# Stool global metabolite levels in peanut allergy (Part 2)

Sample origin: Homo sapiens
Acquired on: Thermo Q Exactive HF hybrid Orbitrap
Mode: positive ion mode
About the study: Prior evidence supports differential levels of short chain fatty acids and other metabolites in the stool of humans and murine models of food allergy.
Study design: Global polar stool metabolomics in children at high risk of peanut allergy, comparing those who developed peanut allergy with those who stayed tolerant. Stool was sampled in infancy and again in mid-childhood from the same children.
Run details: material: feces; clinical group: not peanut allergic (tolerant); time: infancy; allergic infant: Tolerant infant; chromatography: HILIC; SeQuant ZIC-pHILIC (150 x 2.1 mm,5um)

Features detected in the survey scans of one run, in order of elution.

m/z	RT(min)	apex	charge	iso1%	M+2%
270.1535	5.28	1.3e5	-	-	-
276.1356	5.28	1.3e5	-	-	-
124.0141	5.30	6.8e5	-	-	-
507.2811	5.30	2.9e5	1	24	-
241.1173	5.30	2.6e5	-	-	-
253.1115	5.30	2.0e5	-	-	-
408.3087	5.30	1.3e5	-	-	-
124.0656	5.32	3.5e5	-	-	-
278.1408	5.32	1.9e5	-	-	-
234.1336	5.34	6.7e5	-	-	-
124.0161	5.34	3.2e5	-	-	-
86.0971	5.34	1.6e5	-	-	-
120.0449	5.34	1.2e5	-	-	-
129.0551	5.34	1.1e5	-	-	-
442.3148	5.36	6.8e5	1	27	-
203.1840	5.36	6.2e5	-	-	-
136.0622	5.36	3.3e5	-	-	-
263.1040	5.36	2.8e5	-	-	-
139.0506	5.36	2.6e5	-	-	-
182.0490	5.36	2.0e5	-	-	-
171.1498	5.36	1.9e5	-	-	-
443.3178	5.36	1.7e5	-	-	-
432.2938	5.36	1.6e5	-	-	-
139.0184	5.36	1.3e5	-	-	-
180.0886	5.36	1.2e5	-	-	-
131.0820	5.36	1.1e5	-	-	-
148.0972	5.39	8.7e5	1	4	-
234.1345	5.39	6.2e5	-	-	-
195.0770	5.39	5.7e5	-	-	-
130.0867	5.39	4.1e5	-	-	-
241.1194	5.39	3.5e5	-	-	-
123.7118	5.39	2.4e5	-	-	-
124.3689	5.39	2.1e5	-	-	-
199.1085	5.39	1.6e5	-	-	-
123.9895	5.39	1.6e5	-	-	-
196.1181	5.39	1.5e5	-	-	-
475.1785	5.39	1.3e5	-	-	-
227.1213	5.39	1.2e5	-	-	-
275.1403	5.39	1.2e5	-	-	-
298.1272	5.39	1.2e5	-	-	-
124.0889	5.39	1.1e5	-	-	-
225.1224	5.39	1.1e5	-	-	-
203.1025	5.39	1.1e5	-	-	-
126.0667	5.39	1.0e5	-	-	-
114.0555	5.41	3.2e5	-	-	-
255.1325	5.41	1.3e5	-	-	-
113.0350	5.41	1.2e5	-	-	-
140.0710	5.41	1.1e5	-	-	-
70.0659	5.41	1.1e5	-	-	-
189.1227	5.43	2.0e5	-	-	-
299.1808	5.43	1.3e5	-	-	-
202.1082	5.43	1.2e5	-	-	-
188.1288	5.43	1.2e5	-	-	-
201.0737	5.46	2.0e5	-	-	-
124.0891	5.46	2.0e5	-	-	-
244.0799	5.46	1.5e5	-	-	-
475.1740	5.46	1.3e5	-	-	-
109.0324	5.46	1.1e5	-	-	-
247.1655	5.46	1.1e5	-	-	-
125.0370	5.48	6.0e5	1	12	-
217.1186	5.48	4.4e5	-	-	-
371.1907	5.48	3.0e5	-	-	-
466.2038	5.48	1.7e5	-	-	-
379.1379	5.48	1.4e5	-	-	-
298.1303	5.48	1.2e5	-	-	-
269.1344	5.48	1.2e5	-	-	-
79.0421	5.48	1.1e5	-	-	-
209.0924	5.48	1.1e5	-	-	-
123.7375	5.48	1.1e5	-	-	-
117.0550	5.48	1.1e5	-	-	-
114.0557	5.50	2.4e5	-	-	-
453.2247	5.50	1.9e5	-	-	-
361.2299	5.50	1.7e5	-	-	-
96.0451	5.50	1.6e5	-	-	-
202.1075	5.50	1.4e5	-	-	-
129.0551	5.50	1.3e5	-	-	-
171.0850	5.50	1.2e5	-	-	-
325.1381	5.50	1.2e5	-	-	-
393.1769	5.50	1.0e5	-	-	-
173.1290	5.52	2.6e5	-	-	-
195.0771	5.52	2.0e5	-	-	-
241.0893	5.52	1.7e5	-	-	-
183.0772	5.52	1.6e5	-	-	-
124.3676	5.52	1.4e5	-	-	-
210.1128	5.52	1.2e5	-	-	-
187.1446	5.52	1.1e5	-	-	-
409.2066	5.52	1.1e5	-	-	-
70.0659	5.52	1.0e5	-	-	-
165.0664	5.55	5.7e5	-	-	-
146.9809	5.55	2.2e5	-	-	-
123.9899	5.55	2.1e5	-	-	-
453.2294	5.55	1.8e5	-	-	-
241.0912	5.55	1.5e5	-	-	-
123.7131	5.55	1.5e5	-	-	-
302.1803	5.55	1.4e5	-	-	-
136.0625	5.55	1.3e5	-	-	-
155.0820	5.55	1.1e5	-	-	-
360.2267	5.57	7.5e5	1	17	-
126.0553	5.57	3.2e5	-	-	-
505.2976	5.57	2.6e5	1	38	-
